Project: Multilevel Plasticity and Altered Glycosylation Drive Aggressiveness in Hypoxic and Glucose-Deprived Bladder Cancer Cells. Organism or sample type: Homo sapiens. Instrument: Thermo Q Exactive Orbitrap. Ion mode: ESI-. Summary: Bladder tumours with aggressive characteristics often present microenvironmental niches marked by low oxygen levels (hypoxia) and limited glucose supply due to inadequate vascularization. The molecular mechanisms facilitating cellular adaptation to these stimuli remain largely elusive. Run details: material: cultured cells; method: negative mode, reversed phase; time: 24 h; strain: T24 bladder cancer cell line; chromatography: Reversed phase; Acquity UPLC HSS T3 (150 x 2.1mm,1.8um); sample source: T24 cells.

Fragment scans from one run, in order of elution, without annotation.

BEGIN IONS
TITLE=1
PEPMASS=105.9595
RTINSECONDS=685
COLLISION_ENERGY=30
65.0133 7
84.9881 1
105.9596 100
END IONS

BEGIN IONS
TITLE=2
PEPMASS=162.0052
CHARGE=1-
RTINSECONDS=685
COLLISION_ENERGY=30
61.9871 14
66.0086 65
115.9199 88
116.9199 7
118.0151 100
118.9918 10
END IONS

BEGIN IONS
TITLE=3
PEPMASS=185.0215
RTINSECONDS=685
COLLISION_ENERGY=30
66.0085 7
90.0088 100
185.0219 21
END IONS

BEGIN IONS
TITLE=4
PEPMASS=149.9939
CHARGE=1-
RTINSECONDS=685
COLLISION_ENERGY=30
52.0664 12
61.9495 14
65.0133 75
65.9973 100
85.0836 14
90.0087 18
106.0035 67
108.0192 76
109.0025 23
121.9810 79
130.9922 26
END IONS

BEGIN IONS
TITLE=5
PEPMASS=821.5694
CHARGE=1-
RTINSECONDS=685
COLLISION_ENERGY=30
61.9872 100
165.1244 5
281.2504 5
312.0489 4
433.3509 4
660.4881 4
END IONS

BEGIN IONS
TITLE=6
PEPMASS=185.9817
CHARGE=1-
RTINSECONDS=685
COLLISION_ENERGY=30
50.0105 4
56.9396 4
66.0085 14
90.0087 100
91.0120 14
118.0152 25
165.1257 10
165.1524 5
170.9410 6
177.0679 6
185.9823 9
END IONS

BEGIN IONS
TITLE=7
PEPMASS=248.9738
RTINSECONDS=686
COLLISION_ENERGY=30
68.9197 5
81.0738 4
165.1206 8
179.7826 5
248.9742 100
END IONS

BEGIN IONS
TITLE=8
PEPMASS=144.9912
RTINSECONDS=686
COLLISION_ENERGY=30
62.9876 11
65.9973 11
66.0085 12
79.9563 11
80.9641 5
80.9947 100
90.0087 6
94.0038 19
115.9200 20
132.0072 5
144.9916 11
END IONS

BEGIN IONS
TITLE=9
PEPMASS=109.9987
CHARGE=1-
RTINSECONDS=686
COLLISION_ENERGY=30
65.9973 2
75.0629 1
83.0001 1
86.0998 1
99.9251 5
109.9988 100
END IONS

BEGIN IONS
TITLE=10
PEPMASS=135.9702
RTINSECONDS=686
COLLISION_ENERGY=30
63.0116 1
65.0134 20
65.9577 1
65.9973 4
66.0086 17
79.9562 4
80.9642 19
87.9992 9
93.0197 13
99.9246 3
105.9595 6
109.0037 3
109.9981 2
135.9703 100
END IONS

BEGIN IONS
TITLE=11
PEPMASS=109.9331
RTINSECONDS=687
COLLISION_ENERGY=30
65.9972 68
66.0086 27
80.9640 17
99.9248 100
END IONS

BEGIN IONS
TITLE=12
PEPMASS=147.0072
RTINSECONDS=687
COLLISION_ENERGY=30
61.9871 100
END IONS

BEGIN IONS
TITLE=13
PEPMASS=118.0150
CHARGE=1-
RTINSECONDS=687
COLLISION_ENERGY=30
66.0086 100
118.0151 72
END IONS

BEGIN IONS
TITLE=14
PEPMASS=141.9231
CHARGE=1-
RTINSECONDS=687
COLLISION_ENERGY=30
99.9248 100
100.9250 7
109.9331 16
141.9230 5
END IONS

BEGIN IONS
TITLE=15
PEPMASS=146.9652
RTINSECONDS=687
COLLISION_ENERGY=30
61.9872 100
END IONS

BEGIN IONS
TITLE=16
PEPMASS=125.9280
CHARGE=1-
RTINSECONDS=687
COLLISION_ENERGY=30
52.0493 1
73.0929 1
125.9281 100
END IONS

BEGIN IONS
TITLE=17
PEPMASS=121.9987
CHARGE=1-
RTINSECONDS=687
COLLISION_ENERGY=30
61.9871 100
65.9974 15
78.0379 14
79.0290 16
79.9562 28
96.0193 93
112.1365 18
121.9993 25
END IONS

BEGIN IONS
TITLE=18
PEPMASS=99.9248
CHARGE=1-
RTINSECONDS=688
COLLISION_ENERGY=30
98.9482 1
99.9248 100
END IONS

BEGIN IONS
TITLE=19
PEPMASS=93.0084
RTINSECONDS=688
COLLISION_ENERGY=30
65.0133 36
65.9974 100
93.0084 77
END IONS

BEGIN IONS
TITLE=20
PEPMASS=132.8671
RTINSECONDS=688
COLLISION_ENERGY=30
51.9454 2
59.8943 3
65.9972 13
68.9946 33
72.9118 3
77.0132 6
90.0087 12
105.0201 3
106.0039 5
109.9852 2
112.9851 4
115.0024 4
115.9198 15
132.8671 100
END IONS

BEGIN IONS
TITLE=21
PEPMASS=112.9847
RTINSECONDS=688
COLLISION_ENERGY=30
68.9946 100
END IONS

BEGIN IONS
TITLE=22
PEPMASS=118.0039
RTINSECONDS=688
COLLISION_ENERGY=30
66.0086 100
118.0040 18
END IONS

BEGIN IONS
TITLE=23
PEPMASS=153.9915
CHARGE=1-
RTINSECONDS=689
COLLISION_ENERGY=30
85.0032 14
87.9993 100
96.9592 3
127.0252 19
153.9916 77
END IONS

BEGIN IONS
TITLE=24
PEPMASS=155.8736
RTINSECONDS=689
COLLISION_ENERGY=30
57.9745 100
66.0084 3
77.0054 21
79.9560 5
80.9641 36
85.0033 28
93.0005 6
96.9594 4
113.9251 4
155.8737 89
END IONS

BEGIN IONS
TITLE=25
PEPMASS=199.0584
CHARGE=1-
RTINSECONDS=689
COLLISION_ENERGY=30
57.9744 10
61.9872 100
118.0039 8
165.1214 4
END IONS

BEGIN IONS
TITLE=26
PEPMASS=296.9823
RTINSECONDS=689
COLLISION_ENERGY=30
68.9946 53
69.9731 5
112.9848 100
165.1164 9
166.0961 5
END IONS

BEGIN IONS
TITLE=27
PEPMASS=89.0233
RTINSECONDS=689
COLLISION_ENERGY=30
65.7670 6
81.0337 5
89.0234 100
END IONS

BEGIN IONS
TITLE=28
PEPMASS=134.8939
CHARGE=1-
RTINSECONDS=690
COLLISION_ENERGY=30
65.0133 2
66.0085 1
80.9640 1
83.0238 1
87.9993 1
93.0196 1
99.9246 4
134.8940 100
END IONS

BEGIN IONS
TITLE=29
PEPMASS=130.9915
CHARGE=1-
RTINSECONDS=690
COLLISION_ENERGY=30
61.9871 100
65.9973 4
END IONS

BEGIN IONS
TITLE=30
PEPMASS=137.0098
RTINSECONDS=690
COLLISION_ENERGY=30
54.9987 11
65.0133 26
65.9972 69
66.0084 79
74.9593 11
77.9643 71
79.9561 20
80.9639 17
95.9750 53
98.9093 12
99.9250 18
109.0036 99
109.9987 76
137.0100 100
END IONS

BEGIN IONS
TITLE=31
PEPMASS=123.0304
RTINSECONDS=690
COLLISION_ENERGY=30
51.0359 7
58.0336 7
64.0054 12
65.9972 50
79.9562 34
94.9800 10
96.0193 100
END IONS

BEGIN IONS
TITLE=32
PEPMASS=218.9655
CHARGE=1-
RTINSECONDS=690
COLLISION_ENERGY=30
65.9975 12
68.9946 17
111.8916 12
112.9844 100
157.2017 13
165.1150 14
165.1274 17
END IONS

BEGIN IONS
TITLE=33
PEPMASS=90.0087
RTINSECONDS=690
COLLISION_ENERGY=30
55.0818 1
75.0265 1
90.0087 100
END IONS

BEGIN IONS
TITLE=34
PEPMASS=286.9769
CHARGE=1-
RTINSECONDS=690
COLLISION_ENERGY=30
83.9806 14
97.9944 13
108.9895 28
139.0349 15
165.1194 34
286.9787 100
END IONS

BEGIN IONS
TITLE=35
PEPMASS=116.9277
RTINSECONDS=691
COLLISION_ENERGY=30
66.0086 96
90.0087 14
99.9248 28
116.9277 100
END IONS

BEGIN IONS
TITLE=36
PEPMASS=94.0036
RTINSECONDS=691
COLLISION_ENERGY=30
55.0028 4
56.8941 3
65.9974 7
66.0085 36
67.0007 19
79.9561 8
94.0037 100
END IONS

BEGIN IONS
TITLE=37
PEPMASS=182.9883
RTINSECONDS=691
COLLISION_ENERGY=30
68.9946 56
112.9847 100
END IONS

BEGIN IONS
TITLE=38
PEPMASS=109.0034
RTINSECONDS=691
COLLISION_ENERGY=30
65.0131 22
66.0086 21
81.9922 21
97.9660 16
98.0091 18
99.9246 61
109.0035 100
END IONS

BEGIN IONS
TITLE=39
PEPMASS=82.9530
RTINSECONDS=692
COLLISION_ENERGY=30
66.9580 5
82.9530 100
END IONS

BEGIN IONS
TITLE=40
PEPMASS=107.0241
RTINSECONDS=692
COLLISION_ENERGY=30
65.0133 100
107.0241 38
END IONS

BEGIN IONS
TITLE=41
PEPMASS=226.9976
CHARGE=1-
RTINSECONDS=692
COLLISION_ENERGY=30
61.9873 14
165.1158 10
226.9977 100
END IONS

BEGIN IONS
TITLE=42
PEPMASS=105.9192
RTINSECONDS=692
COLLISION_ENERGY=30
56.9811 2
65.0134 19
75.0947 2
105.9192 100
END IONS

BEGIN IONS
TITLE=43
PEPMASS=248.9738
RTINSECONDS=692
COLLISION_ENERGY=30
53.0516 3
54.0761 3
62.9858 4
90.9653 4
111.9535 4
114.1499 4
165.1180 9
165.1680 5
248.9739 100
END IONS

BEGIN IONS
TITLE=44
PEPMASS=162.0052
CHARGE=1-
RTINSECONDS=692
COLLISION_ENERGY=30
61.9872 11
66.0086 63
115.9199 52
116.9196 5
118.0151 100
118.9917 7
119.0185 3
END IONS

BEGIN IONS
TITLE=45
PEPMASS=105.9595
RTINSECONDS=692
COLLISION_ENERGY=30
65.0133 7
105.9595 100
END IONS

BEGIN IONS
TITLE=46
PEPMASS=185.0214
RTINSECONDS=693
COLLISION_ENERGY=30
66.0085 5
90.0088 100
185.0219 20
END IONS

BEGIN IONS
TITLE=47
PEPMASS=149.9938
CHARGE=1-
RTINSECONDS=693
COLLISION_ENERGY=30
65.0133 29
65.9974 100
70.0342 16
80.9642 17
83.0238 19
90.0086 19
106.0040 87
108.0194 31
108.8856 12
109.0032 26
121.9812 61
130.9918 15
136.0163 15
149.9935 28
END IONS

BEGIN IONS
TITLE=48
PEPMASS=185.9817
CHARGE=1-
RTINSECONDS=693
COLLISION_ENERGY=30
66.0085 25
90.0087 100
91.0064 5
91.0120 18
118.0151 12
165.1183 10
175.8082 4
END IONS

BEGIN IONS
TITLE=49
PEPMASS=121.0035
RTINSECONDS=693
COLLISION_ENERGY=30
61.9870 24
65.9973 100
121.0035 12
END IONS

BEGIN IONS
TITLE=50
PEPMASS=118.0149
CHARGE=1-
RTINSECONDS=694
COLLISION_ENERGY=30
66.0086 100
118.0151 80
END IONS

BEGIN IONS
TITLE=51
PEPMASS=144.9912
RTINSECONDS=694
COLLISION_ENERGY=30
62.9875 4
65.9974 16
66.0086 15
79.9562 9
80.9641 3
80.9947 100
90.0087 10
94.0036 21
115.9199 11
144.9913 8
END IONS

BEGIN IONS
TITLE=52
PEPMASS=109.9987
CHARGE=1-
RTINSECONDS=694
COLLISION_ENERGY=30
65.9974 6
66.0086 1
99.9248 9
105.9986 1
109.9987 100
END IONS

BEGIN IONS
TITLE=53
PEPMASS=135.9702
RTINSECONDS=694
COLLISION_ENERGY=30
65.0133 16
65.9971 3
66.0085 14
70.9926 1
79.9560 3
80.9641 20
86.1170 1
87.9994 14
93.0195 5
100.9249 2
105.9593 7
109.0034 7
109.9983 3
135.9703 100
END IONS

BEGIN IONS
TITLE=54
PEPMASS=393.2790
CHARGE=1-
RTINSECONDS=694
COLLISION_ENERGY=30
67.8895 57
165.1167 100
165.1691 85
242.2615 66
259.7872 67
278.8053 76
END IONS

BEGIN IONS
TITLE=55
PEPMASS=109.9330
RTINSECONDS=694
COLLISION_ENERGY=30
65.9973 62
66.0085 13
99.9248 100
100.9247 11
END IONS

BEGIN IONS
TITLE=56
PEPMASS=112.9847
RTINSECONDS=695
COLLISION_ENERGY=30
68.9946 100
112.9847 3
END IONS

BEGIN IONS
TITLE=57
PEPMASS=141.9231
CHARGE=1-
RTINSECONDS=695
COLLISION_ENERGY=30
99.9248 100
100.9249 7
109.9330 17
141.9230 6
END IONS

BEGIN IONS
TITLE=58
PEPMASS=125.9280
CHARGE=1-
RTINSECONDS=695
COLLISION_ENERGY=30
99.9247 1
104.0342 1
125.9281 100
END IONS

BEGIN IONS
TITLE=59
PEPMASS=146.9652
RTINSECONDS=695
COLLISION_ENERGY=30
61.9871 100
END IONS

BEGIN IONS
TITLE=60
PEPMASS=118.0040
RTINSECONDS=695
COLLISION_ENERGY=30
66.0086 100
118.0039 20
END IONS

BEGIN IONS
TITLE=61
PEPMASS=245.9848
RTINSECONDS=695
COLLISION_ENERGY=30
61.9872 100
END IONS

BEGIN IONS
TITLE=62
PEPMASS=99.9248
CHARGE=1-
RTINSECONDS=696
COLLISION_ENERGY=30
98.9480 2
99.9248 100
99.9500 1
END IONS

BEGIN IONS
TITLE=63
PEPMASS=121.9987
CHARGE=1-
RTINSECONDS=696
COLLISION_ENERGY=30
58.9528 12
61.9872 100
64.0052 14
79.9559 20
90.0120 10
94.9800 18
96.0193 66
121.9985 24
END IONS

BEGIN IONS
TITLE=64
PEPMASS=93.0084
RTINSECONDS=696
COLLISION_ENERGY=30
65.0133 37
65.9973 100
93.0084 82
END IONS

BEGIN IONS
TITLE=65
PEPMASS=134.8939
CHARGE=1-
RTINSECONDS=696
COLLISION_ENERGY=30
65.0133 1
80.9642 2
83.0239 1
87.9993 1
90.0085 1
93.0201 1
99.9247 4
134.8940 100
END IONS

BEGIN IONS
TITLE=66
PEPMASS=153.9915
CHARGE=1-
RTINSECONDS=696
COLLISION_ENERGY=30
85.0033 6
87.9994 100
127.0255 12
153.9917 62
END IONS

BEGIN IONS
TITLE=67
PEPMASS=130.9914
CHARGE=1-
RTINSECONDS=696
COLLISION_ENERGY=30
61.9872 100
65.9973 4
77.0134 4
END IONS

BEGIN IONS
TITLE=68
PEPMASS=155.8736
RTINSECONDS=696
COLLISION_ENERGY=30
57.9745 100
63.0264 4
66.0085 6
75.0990 4
77.0056 36
79.9560 8
80.9641 76
85.0032 38
89.0026 8
93.0005 9
96.9591 7
108.9897 7
123.9338 6
155.8737 92
END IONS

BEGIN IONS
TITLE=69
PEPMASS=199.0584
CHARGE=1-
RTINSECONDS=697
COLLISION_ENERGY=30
57.9744 5
61.9872 100
118.0040 19
160.0023 5
165.1123 4
165.1693 3
END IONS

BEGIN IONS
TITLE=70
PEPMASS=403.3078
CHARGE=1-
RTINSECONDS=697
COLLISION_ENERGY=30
117.9992 40
165.1163 100
165.1662 46
172.1079 53
204.1592 51
252.8273 46
END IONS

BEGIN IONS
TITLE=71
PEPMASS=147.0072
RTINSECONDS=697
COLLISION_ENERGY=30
61.9872 100
END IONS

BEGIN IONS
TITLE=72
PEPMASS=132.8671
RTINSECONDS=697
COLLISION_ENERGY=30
50.0023 4
65.9973 19
68.9945 36
77.0133 23
90.0087 30
106.0038 10
112.9846 10
115.9198 26
132.8671 100
END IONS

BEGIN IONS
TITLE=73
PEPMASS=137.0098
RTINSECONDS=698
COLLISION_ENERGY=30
63.9442 11
65.0131 12
65.9971 63
66.0087 83
70.9928 15
76.1020 7
77.9642 46
79.9560 22
95.9749 16
99.9248 38
109.0035 89
109.9986 100
113.0818 9
137.0096 88
END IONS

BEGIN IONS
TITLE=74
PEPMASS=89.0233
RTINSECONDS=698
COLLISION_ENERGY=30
53.7100 5
58.1734 5
70.4170 7
82.2809 7
89.0234 100
END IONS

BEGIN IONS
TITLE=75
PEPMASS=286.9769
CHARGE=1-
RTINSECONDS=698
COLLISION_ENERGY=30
56.0014 7
60.0221 6
64.0734 7
99.8875 7
108.9895 16
114.8820 8
165.1162 19
205.0054 10
218.7933 9
286.9781 100
END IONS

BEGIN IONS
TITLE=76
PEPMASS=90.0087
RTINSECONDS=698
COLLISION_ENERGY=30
84.0998 1
90.0087 100
END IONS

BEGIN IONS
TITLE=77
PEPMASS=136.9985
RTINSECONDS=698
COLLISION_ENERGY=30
58.0287 9
60.0605 10
65.0131 16
65.9972 51
66.0084 60
70.9926 18
77.9642 44
80.9640 12
95.9750 18
99.9249 19
109.0034 100
109.9990 72
END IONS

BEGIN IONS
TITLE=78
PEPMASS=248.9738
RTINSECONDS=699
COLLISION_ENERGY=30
71.0775 3
89.0372 3
106.8701 3
125.1091 4
148.0236 4
163.9595 4
165.1185 8
248.9740 100
END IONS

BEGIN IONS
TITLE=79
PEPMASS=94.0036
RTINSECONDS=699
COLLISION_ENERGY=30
52.0315 3
65.9974 8
66.0085 33
67.0006 10
70.0953 4
72.0587 4
79.9561 5
86.9007 4
89.0058 4
94.0037 100
END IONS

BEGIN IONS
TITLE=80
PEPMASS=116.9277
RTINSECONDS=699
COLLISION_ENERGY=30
66.0086 100
90.0087 14
99.9248 14
116.9277 58
END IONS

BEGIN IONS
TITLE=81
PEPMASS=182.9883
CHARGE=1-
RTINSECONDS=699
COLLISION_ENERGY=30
68.9946 59
112.9847 100
END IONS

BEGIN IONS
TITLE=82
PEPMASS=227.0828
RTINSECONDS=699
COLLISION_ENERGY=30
59.8962 3
61.9872 4
79.9557 3
165.1147 7
208.8400 4
214.2708 4
227.0832 100
END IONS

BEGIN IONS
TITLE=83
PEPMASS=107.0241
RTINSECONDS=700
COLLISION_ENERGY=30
65.0133 100
107.0243 40
END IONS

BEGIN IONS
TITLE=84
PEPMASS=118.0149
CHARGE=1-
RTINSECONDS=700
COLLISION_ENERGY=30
66.0086 100
118.0152 73
END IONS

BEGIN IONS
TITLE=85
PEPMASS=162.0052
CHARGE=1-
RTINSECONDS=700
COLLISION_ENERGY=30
61.9872 8
66.0086 65
115.9199 34
116.9199 4
118.0151 100
118.9918 7
END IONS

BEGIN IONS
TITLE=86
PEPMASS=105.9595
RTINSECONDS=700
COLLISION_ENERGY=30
65.0133 7
68.8917 1
105.9595 100
END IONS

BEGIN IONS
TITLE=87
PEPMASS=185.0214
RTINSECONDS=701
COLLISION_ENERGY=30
66.0084 5
90.0087 100
118.0150 8
185.0219 17
END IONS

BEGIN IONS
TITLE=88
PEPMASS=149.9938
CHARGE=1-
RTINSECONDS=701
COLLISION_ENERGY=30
65.0134 45
65.9973 100
90.0087 17
106.0038 68
108.0196 62
109.0034 31
121.9811 64
149.9939 60
END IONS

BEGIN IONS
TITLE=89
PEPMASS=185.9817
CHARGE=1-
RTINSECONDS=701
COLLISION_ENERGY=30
54.0212 4
66.0085 26
67.9539 5
90.0087 100
90.9133 5
91.0122 19
104.1243 5
118.0151 33
165.1131 9
165.1672 6
END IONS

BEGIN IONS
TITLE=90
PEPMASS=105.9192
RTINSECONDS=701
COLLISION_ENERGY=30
65.0134 19
73.8851 2
105.9193 100
END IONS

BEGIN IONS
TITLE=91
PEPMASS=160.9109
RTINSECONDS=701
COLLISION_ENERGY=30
66.0086 68
90.0087 11
115.9198 50
117.9183 5
118.0151 100
160.9109 23
END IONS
